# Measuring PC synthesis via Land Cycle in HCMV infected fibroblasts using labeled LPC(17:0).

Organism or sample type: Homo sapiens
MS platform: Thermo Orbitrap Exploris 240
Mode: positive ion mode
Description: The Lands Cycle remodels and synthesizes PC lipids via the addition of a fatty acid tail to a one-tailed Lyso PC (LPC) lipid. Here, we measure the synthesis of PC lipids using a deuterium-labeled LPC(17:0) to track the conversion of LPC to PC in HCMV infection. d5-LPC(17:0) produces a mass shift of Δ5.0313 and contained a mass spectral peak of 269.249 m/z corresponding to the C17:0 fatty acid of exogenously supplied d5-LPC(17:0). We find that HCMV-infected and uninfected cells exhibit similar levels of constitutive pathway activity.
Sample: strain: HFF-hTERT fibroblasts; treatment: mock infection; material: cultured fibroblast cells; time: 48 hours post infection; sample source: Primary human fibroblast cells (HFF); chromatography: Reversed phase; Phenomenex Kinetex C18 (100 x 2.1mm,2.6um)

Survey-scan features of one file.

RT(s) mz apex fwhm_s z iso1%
349 902.583 6.4e4 4 2 88
350 941.761 5.8e5 4 1 56
350 674.505 2.6e5 5 1 44
350 471.384 1.9e5 5 2 55
350 867.657 1.5e5 4 2 105
350 802.531 7.2e4 3 - -
350 763.568 1.8e5 14 - -
350 325.310 1.1e5 5 1 33
350 423.308 9.6e4 4 - -
350 640.535 9.4e4 4 - -
350 909.592 8.2e4 3 2 98
350 606.956 7.0e4 3 2 54
351 648.460 1.8e5 7 1 51
351 383.316 1.7e5 4 1 28
351 758.533 1.4e5 21 - -
351 355.321 1.3e5 4 - -
351 896.678 8.3e4 5 2 77
351 397.379 8.0e4 4 - -
351 417.274 7.9e4 6 - -
351 684.114 6.4e4 3 - -
352 395.313 2.1e5 4 1 26
352 373.331 1.1e5 4 - -
352 1161.687 6.9e4 4 - -
352 999.803 2.4e5 6 1 61
352 366.777 7.9e4 4 2 38
352 1139.705 7.2e4 4 - -
352 603.796 6.7e4 4 3 91
353 500.406 2.0e5 4 2 67
353 1372.795 1.4e5 5 1 70
353 741.468 8.5e4 5 1 39
353 278.245 7.7e4 43 - -
353 508.918 7.6e4 5 - -
353 722.137 7.6e4 4 - -
353 584.942 7.1e4 5 2 62
353 324.326 6.2e4 6 - -
354 759.537 7.8e4 14 - -
354 722.533 6.3e5 7 1 42
354 736.549 1.7e5 14 1 40
354 630.449 1.0e5 10 1 53
354 596.509 9.9e4 4 - -
354 340.321 8.0e4 4 - -
354 613.182 7.9e4 39 1 33
355 1169.715 7.9e5 5 1 71
355 798.589 6.2e5 4 1 42
355 464.373 5.8e5 6 1 30
355 773.552 1.7e5 19 - -
355 562.929 1.0e5 3 - -
355 266.284 9.4e4 9 - -
355 395.798 8.8e4 4 - -
355 436.342 6.9e4 8 - -
356 1191.697 5.4e5 4 1 51
356 537.192 5.3e5 10 1 42
356 435.322 4.6e5 5 1 36
356 429.240 2.9e5 6 1 29
356 261.148 2.4e5 6 1 18
356 737.625 1.8e5 5 1 50
356 1213.679 1.3e5 5 1 67
356 1057.845 1.2e5 4 - -
356 288.922 1.0e5 18 - -
356 538.387 7.4e4 4 - -
356 543.224 7.1e4 5 - -
356 554.416 6.5e4 4 - -
356 422.327 6.5e4 4 - -
356 783.575 2.0e5 5 1 71
356 490.389 1.6e5 7 1 42
356 481.254 7.7e4 4 - -
356 642.491 7.7e4 4 3 97
356 552.483 7.6e4 4 - -
356 778.619 6.6e4 3 - -
357 1356.800 6.8e5 4 1 79
357 259.190 6.6e5 4 1 21
357 751.568 3.4e5 15 1 31
357 700.886 3.0e5 4 2 84
357 430.389 3.0e5 4 - -
357 388.342 2.9e5 4 1 21
357 401.341 2.9e5 4 1 26
357 788.580 1.8e5 11 1 62
357 529.426 1.6e5 5 2 66
357 241.180 1.4e5 4 - -
357 444.405 1.1e5 4 - -
357 537.939 1.1e5 6 - -
357 636.460 9.6e4 6 - -
357 816.487 7.4e4 6 - -
357 708.517 6.3e4 5 - -
357 393.298 5.4e5 3 1 27
357 1378.782 5.1e5 4 1 83
357 762.564 4.8e5 15 - -
357 458.420 4.2e5 4 1 38
357 1373.827 3.3e5 4 1 91
357 711.876 1.5e5 4 2 89
357 508.188 1.4e5 3 - -
357 776.232 1.4e5 5 1 62
357 365.303 8.4e4 3 - -
357 697.877 7.5e4 3 - -
358 367.318 6.5e5 4 1 24
358 414.431 4.4e5 5 1 30
358 345.336 3.9e5 4 1 18
358 810.527 2.0e5 4 1 43
358 369.352 1.5e5 4 - -
358 540.916 1.3e5 3 - -
